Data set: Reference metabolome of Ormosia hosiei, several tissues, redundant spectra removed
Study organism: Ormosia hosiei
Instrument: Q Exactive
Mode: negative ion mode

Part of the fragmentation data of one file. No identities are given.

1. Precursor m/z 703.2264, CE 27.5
MZ,INTENSITY (%)
455.1720,100
440.1483,38
59.0126,15
456.1755,13
61.9872,10
439.1407,8
71.0127,7
659.2368,6
659.3661,5
89.0234,5
101.0234,5
703.2281,5
148.0162,5
379.1202,5

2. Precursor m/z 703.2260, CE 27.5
MZ,INTENSITY (%)
455.1720,100
440.1485,18
456.1749,12
424.1536,10
61.9872,7
59.0126,4
323.0568,4
425.1616,3
366.1106,3
412.1532,3
307.0619,3
441.1507,2
148.0159,2
295.0613,2

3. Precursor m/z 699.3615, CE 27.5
MZ,INTENSITY (%)
451.1774,100
59.0126,44
639.3384,33
621.3299,30
171.1024,22
377.1030,17
452.1815,17
71.0127,16
436.1535,16
349.1085,14
403.2495,14
101.0236,11
420.1588,11
61.9872,10

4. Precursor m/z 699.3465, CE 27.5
MZ,INTENSITY (%)
699.3471,100
71.0127,22
449.2767,20
59.0127,18
85.0284,16
113.0236,15
287.2234,15
121.0288,13
75.0077,12
537.2140,10
151.0395,10
327.1245,8
99.0078,8
72.9919,6

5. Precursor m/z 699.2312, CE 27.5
MZ,INTENSITY (%)
451.1771,100
436.1535,42
452.1807,13
337.1089,8
437.1572,6
365.1036,5
323.0563,4
366.1116,3
148.0159,3
323.0933,3
59.0126,3
171.1022,3
321.1134,2
351.0879,2

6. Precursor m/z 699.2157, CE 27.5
MZ,INTENSITY (%)
315.0728,100
108.0208,45
152.0109,44
153.0188,24
109.0288,16
316.0762,5
71.0127,2
85.0285,2

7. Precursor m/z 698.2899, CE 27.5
MZ,INTENSITY (%)
61.9872,100

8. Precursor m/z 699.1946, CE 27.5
MZ,INTENSITY (%)
409.1299,100
83.0128,70
394.1065,51
127.0029,46
537.2137,41
59.0126,36
101.0235,27
165.0552,21
365.1040,20
495.2036,19
137.0601,16
495.3311,15
99.0077,15
71.0127,13

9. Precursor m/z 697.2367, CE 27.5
MZ,INTENSITY (%)
152.0109,100
697.2426,84
108.0208,48
447.1151,32
59.0126,18
109.0290,13
71.0127,11
153.0187,8
163.0396,7
429.1045,7
113.0236,6
61.9872,6
101.0236,5
85.0284,5

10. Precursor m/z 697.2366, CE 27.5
MZ,INTENSITY (%)
152.0109,100
697.2364,78
108.0208,52
447.1154,29
59.0126,15
109.0289,12
71.0128,8
429.1038,8
113.0236,7
153.0181,6
163.0397,6
85.0284,5
61.9872,5
101.0235,5

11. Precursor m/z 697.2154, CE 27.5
MZ,INTENSITY (%)
449.1615,100
434.1377,17
59.0126,15
450.1648,10
116.9277,9
335.0914,8
347.0930,6
363.0875,5
348.1009,4
406.1429,4
418.1417,3
255.0673,3
165.0555,3
493.3189,3

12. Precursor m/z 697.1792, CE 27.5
MZ,INTENSITY (%)
575.1420,100
455.0995,85
335.0569,75
117.0338,17
576.1454,14
173.0240,10
456.1029,10
307.0616,10
336.0603,8
306.0539,7
305.0458,6
215.0350,6
121.0287,5
217.0145,5
